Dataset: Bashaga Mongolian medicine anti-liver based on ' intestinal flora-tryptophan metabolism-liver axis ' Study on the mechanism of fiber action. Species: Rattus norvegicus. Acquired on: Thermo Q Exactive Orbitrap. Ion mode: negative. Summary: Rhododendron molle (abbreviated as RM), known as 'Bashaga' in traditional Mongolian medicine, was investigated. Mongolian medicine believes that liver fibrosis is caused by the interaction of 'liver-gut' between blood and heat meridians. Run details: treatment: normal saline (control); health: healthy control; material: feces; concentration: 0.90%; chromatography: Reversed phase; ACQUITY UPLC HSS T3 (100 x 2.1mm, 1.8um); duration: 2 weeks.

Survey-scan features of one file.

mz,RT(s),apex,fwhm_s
847.3547,232,1.4e5,13
238.1083,232,1.1e5,15
419.3127,232,9.9e4,13
373.2232,232,9.2e4,30
443.1744,232,8.7e4,11
397.2595,232,7.4e4,28
317.1035,234,3.9e5,11
299.1289,234,3.2e5,9
239.0923,234,3.1e5,13
249.1129,234,2.9e5,9
877.3663,234,2.8e5,11
431.2291,234,2.2e5,26
940.3620,234,1.9e5,15
480.2451,234,1.6e5,9
436.2554,234,1.4e5,37
464.3104,234,1.1e5,28
519.2964,234,9.9e4,39
601.3051,234,9.1e4,19
417.2497,234,8.5e4,34
211.0971,234,8.0e4,15
339.2175,234,7.1e4,22
367.1766,234,6.7e4,15
399.1846,237,3.5e5,7
393.2285,237,2.8e5,47
303.1716,237,1.5e5,9
543.2626,237,1.5e5,19
583.2949,237,1.3e5,17
311.1864,237,1.3e5,37
360.1454,237,1.1e5,9
580.2971,237,1.1e5,13
565.2471,237,1.1e5,11
417.2135,237,1.1e5,9
415.2342,237,1.1e5,45
539.2682,237,1.1e5,45
569.3692,237,9.6e4,43
519.3168,237,8.8e4,9
393.2647,237,7.9e4,15
491.2631,239,4.7e5,9
347.1512,239,3.5e5,15
611.3448,239,2.9e5,13
213.1127,239,2.8e5,15
466.2662,239,2.4e5,9
569.3144,239,1.9e5,11
603.2832,239,1.3e5,6
539.3588,239,1.2e5,43
404.2525,239,1.1e5,30
309.1708,239,1.1e5,22
399.1478,239,1.1e5,11
395.2917,239,9.9e4,11
345.1711,239,9.4e4,11
181.0710,239,7.0e4,22
441.2972,239,7.0e4,17
160.0394,239,5.4e4,26
535.3277,241,4.2e5,15
299.1864,241,3.9e5,43
419.2440,241,3.8e5,34
435.2749,241,2.7e5,15
477.2860,241,2.4e5,37
369.2283,241,2.4e5,62
449.2545,241,2.0e5,15
467.2317,241,1.8e5,11
831.5622,241,1.3e5,11
465.2495,241,1.2e5,37
421.2261,241,1.2e5,15
401.2333,241,1.2e5,30
585.3098,241,9.2e4,41
433.2591,243,2.6e5,19
491.3019,243,2.2e5,45
429.1950,243,1.7e5,9
464.2189,243,1.4e5,11
449.2909,243,1.3e5,19
307.1552,243,1.0e5,11
411.1482,243,6.0e4,17
279.1602,245,4.2e5,15
473.3271,245,3.5e5,7
403.2490,245,3.2e5,41
293.1396,245,3.1e5,9
523.3271,245,2.6e5,62
555.2986,245,2.4e5,28
473.0725,245,2.2e5,7
501.2851,245,9.9e4,32
341.1970,247,4.9e5,54
553.3202,247,4.5e5,11
361.2863,247,3.5e5,9
429.3334,247,3.3e5,9
225.1129,247,3.2e5,13
503.3382,247,3.2e5,11
553.3385,247,2.6e5,17
271.0613,247,2.4e5,6
193.0898,247,2.2e5,9
443.2564,247,1.8e5,19
507.2053,247,1.4e5,9
181.1226,247,1.4e5,11
449.1852,247,9.7e4,11
486.2247,247,8.7e4,17
405.2863,247,6.9e4,9
462.2947,247,6.0e4,19
367.2490,250,4.7e5,9
813.4639,250,2.7e5,9
277.1080,250,1.7e5,13
